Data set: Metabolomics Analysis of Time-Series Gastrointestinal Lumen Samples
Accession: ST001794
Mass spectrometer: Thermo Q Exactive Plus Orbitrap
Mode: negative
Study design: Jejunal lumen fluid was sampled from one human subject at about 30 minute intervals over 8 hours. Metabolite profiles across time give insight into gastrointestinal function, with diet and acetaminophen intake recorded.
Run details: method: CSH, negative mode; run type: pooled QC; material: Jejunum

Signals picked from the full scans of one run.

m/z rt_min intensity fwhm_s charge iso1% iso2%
242.9844 6.84 1.4e5 3 - - -
199.1692 6.84 1.4e5 3 - - -
798.6448 6.86 1.7e5 4 - - -
115.9191 6.86 1.4e5 3 - - -
382.9136 6.86 1.4e5 4 - - -
834.6211 6.88 1.4e5 5 1 44 -
214.0803 6.88 9.6e5 5 - - -
213.1328 6.89 1.7e5 11 - - -
286.9110 6.90 2.2e5 7 - - -
878.6482 6.90 1.5e5 3 - - -
902.6917 6.90 1.4e5 5 1 89 -
215.0805 6.90 1.1e5 5 - - -
603.4751 6.91 2.5e5 5 1 53 48
842.6705 6.91 2.0e5 5 1 29 -
297.1523 6.91 1.2e5 2 - - -
627.5191 6.91 5.0e5 5 1 47 -
212.9263 6.91 2.8e5 6 - - -
211.2265 6.91 2.4e5 3 - - -
116.9709 6.91 1.8e5 7 - - -
262.0201 6.92 2.4e5 10 - - -
140.9853 6.92 1.1e5 7 - - -
212.1270 6.93 9.9e5 3 - - -
220.0190 6.93 1.4e5 3 - - -
447.2169 6.93 9.4e4 6 - - -
210.9304 6.93 2.3e5 8 - - -
297.9965 6.94 1.1e5 5 - - -
212.0960 6.95 2.2e5 6 - - -
292.9450 6.95 9.9e4 7 - - -
215.0813 6.95 9.9e4 3 - - -
135.0343 6.95 2.2e5 3 - - -
137.0259 6.95 1.6e5 3 - - -
155.9455 6.95 1.5e5 6 - - -
116.9270 6.95 1.4e5 6 - - -
644.5504 6.95 1.2e5 4 - - -
269.2478 6.95 1.1e5 6 - - -
455.0123 6.95 1.1e5 14 - - -
141.0467 6.95 9.6e4 6 - - -
655.5404 6.96 7.0e5 4 1 19 -
481.3289 6.96 5.7e5 14 1 27 35
634.5216 6.96 4.6e5 4 1 41 47
508.3479 6.96 2.3e5 3 - - -
370.2427 6.96 2.1e5 4 - - -
394.2615 6.96 1.4e5 4 - - -
374.8936 6.96 1.3e5 2 - - -
139.0054 6.97 5.4e5 6 - - -
445.2199 6.97 1.9e5 7 - - -
212.0994 6.99 2.2e5 4 - - -
214.0649 6.99 1.4e5 3 - - -
157.1219 6.99 4.3e5 146 - - -
212.0506 6.99 2.6e5 2 - - -
311.1677 6.99 2.4e5 36 - - -
396.9295 7.00 2.0e5 13 - - -
366.9923 7.00 1.6e5 5 - - -
527.4451 7.00 1.6e5 5 - - -
450.3133 7.01 2.3e5 5 - - -
284.2668 7.01 1.5e5 8 - - -
507.5128 7.02 2.8e5 7 1 26 -
722.5603 7.02 1.9e5 3 - - -
426.9320 7.02 1.7e5 8 - - -
578.4153 7.02 1.7e5 4 - - -
226.0896 7.02 1.4e5 6 - - -
820.6400 7.02 1.4e5 8 - - -
672.4139 7.02 1.3e5 5 - - -
393.2835 7.02 4.6e5 9 - - -
336.9632 7.02 1.6e5 6 - - -
298.1291 7.03 4.2e5 6 - - -
344.1345 7.03 4.0e5 8 - - -
777.5909 7.03 3.0e5 4 1 47 -
383.1734 7.03 2.0e5 5 - - -
679.8639 7.03 1.9e5 3 - - -
415.3052 7.03 1.6e5 5 - - -
227.2006 7.03 1.6e5 4 - - -
240.9445 7.03 1.4e5 16 - - -
212.1271 7.04 1.0e6 4 - - -
449.3110 7.04 9.2e5 6 - - -
723.5576 7.04 8.5e5 4 1 57 -
169.8873 7.04 8.2e5 4 - - -
293.1748 7.04 8.0e5 6 1 24 -
419.3184 7.04 5.9e5 6 1 16 -
682.5245 7.04 5.0e5 6 1 47 -
331.2662 7.04 4.6e5 17 - - -
577.4129 7.04 4.3e5 8 - - -
143.1062 7.04 4.1e5 17 - - -
169.8920 7.04 4.0e5 4 - - -
170.1382 7.04 3.5e5 4 - - -
619.4597 7.04 3.1e5 4 - - -
679.2251 7.04 3.0e5 2 - - -
709.5414 7.04 3.0e5 4 1 55 -
393.2943 7.04 2.8e5 10 - - -
135.0343 7.04 2.5e5 19 - - -
819.6378 7.04 2.2e5 5 - - -
620.4624 7.04 2.1e5 4 - - -
445.3523 7.04 1.9e5 3 - - -
302.0874 7.04 1.8e5 3 - - -
170.1426 7.04 1.8e5 4 - - -
403.3055 7.04 1.7e5 5 - - -
166.3838 7.04 1.5e5 4 - - -
300.1253 7.04 9.4e4 4 - - -
358.1500 7.04 9.6e5 7 1 23 -
662.5351 7.04 8.5e5 4 1 49 -
212.0926 7.04 4.4e5 11 - - -
256.0819 7.04 1.7e5 5 - - -
286.1107 7.04 1.0e5 9 - - -
433.3339 7.05 9.1e5 7 1 27 -
139.0054 7.05 5.3e5 4 - - -
316.1031 7.05 3.0e5 8 - - -
269.0875 7.05 2.8e5 3 - - -
276.9419 7.05 1.7e5 4 - - -
418.9116 7.05 1.6e5 9 - - -
378.2748 7.06 7.9e5 7 - - -
652.5868 7.06 3.9e5 4 1 43 -
166.0315 7.06 3.7e5 12 - - -
256.2353 7.06 2.9e5 12 - - -
659.5101 7.06 2.9e5 4 - - -
230.0479 7.06 2.8e5 8 - - -
287.9933 7.06 2.6e5 6 - - -
379.2674 7.06 2.1e5 4 - - -
705.5510 7.06 1.5e5 5 - - -
437.4349 7.06 1.4e5 4 - - -
171.1376 7.07 2.1e5 4 - - -
214.0801 7.07 8.6e5 4 1 14 -
508.3731 7.07 1.1e5 6 - - -
212.0137 7.09 8.7e5 3 1 14 -
628.5426 7.09 2.6e5 5 1 61 -
137.0260 7.09 1.6e5 15 - - -
213.1353 7.09 1.6e5 7 - - -
486.8988 7.09 1.4e5 3 - - -
440.9476 7.09 1.3e5 7 - - -
445.2202 7.10 2.3e5 27 - - -
334.1057 7.10 1.2e5 9 - - -
234.9198 7.11 2.4e5 18 - - -
508.3480 7.11 1.2e5 6 - - -
138.0182 7.11 1.2e5 5 - - -
288.0299 7.11 1.1e5 11 - - -
116.9269 7.15 1.4e5 6 - - -
654.5586 7.15 1.5e5 3 - - -
404.8963 7.16 1.4e5 2 - - -
297.9967 7.16 1.2e5 3 - - -
140.9841 7.17 1.2e5 3 - - -
370.2424 7.17 1.3e5 2 - - -
848.6373 7.18 2.9e5 4 1 48 -
872.6814 7.18 2.0e5 3 - - -
336.9089 7.18 1.2e5 20 - - -
215.0812 7.18 9.2e4 3 - - -
286.9109 7.19 2.9e5 33 - - -
141.0471 7.19 1.2e5 4 - - -
138.0181 7.20 1.0e5 14 - - -
812.6609 7.20 1.9e5 3 - - -
292.9450 7.20 1.1e5 3 - - -
212.0512 7.22 2.2e5 18 - - -
146.0232 7.23 9.6e4 3 - - -
880.6634 7.23 1.5e5 4 - - -
404.9509 7.23 1.0e5 3 - - -
276.9908 7.24 1.9e5 6 - - -
212.9266 7.25 3.5e5 3 - - -
211.2259 7.25 3.3e5 5 - - -
844.6868 7.25 1.9e5 4 1 56 -
904.7079 7.25 1.3e5 3 - - -
186.1125 7.25 1.0e5 4 - - -
116.0239 7.27 1.0e5 2 - - -
292.9448 7.29 1.0e5 4 - - -
288.9077 7.29 1.7e5 6 - - -
305.0585 7.29 9.2e4 15 - - -
212.0994 7.30 1.8e5 2 - - -
667.5508 7.31 4.8e5 4 1 56 -
627.5582 7.31 3.4e5 3 1 41 42
643.5057 7.31 3.1e5 4 1 47 -
439.2824 7.31 1.8e5 3 - - -
651.6031 7.31 1.4e5 4 - - -
445.3525 7.31 1.1e5 4 - - -
653.5348 7.31 1.0e5 2 - - -
269.2479 7.31 9.9e4 5 - - -
469.0274 7.31 9.4e4 4 - - -
440.9965 7.32 1.1e5 3 - - -
507.3734 7.32 1.4e5 3 - - -
139.0055 7.33 3.3e5 9 - - -
135.0343 7.33 2.3e5 9 - - -
284.2669 7.33 1.4e5 3 - - -
412.9165 7.33 9.9e4 6 - - -
156.9795 7.33 1.2e5 3 - - -
208.9335 7.34 4.5e5 74 - - -
233.9231 7.34 1.5e5 3 - - -
137.0260 7.35 1.5e5 4 - - -
398.9858 7.35 1.1e5 4 - - -
213.0225 7.35 1.4e5 3 - - -
194.9874 7.35 1.0e5 5 - - -
215.0811 7.36 1.0e5 4 - - -
220.9949 7.36 9.5e4 4 - - -
212.0133 7.37 5.6e5 2 - - -
213.0891 7.37 1.7e5 2 - - -
703.5502 7.39 1.7e5 2 - - -
374.8932 7.40 1.1e5 5 - - -
716.5958 7.40 1.8e5 3 - - -
156.9420 7.40 1.3e5 2 - - -
212.0142 7.41 1.0e6 3 - - -
642.5586 7.41 1.5e5 2 - - -
869.5570 7.42 1.4e5 4 - - -
213.1322 7.43 1.4e5 3 - - -
146.9644 7.43 1.1e5 4 - - -
310.9013 7.44 1.6e5 6 - - -
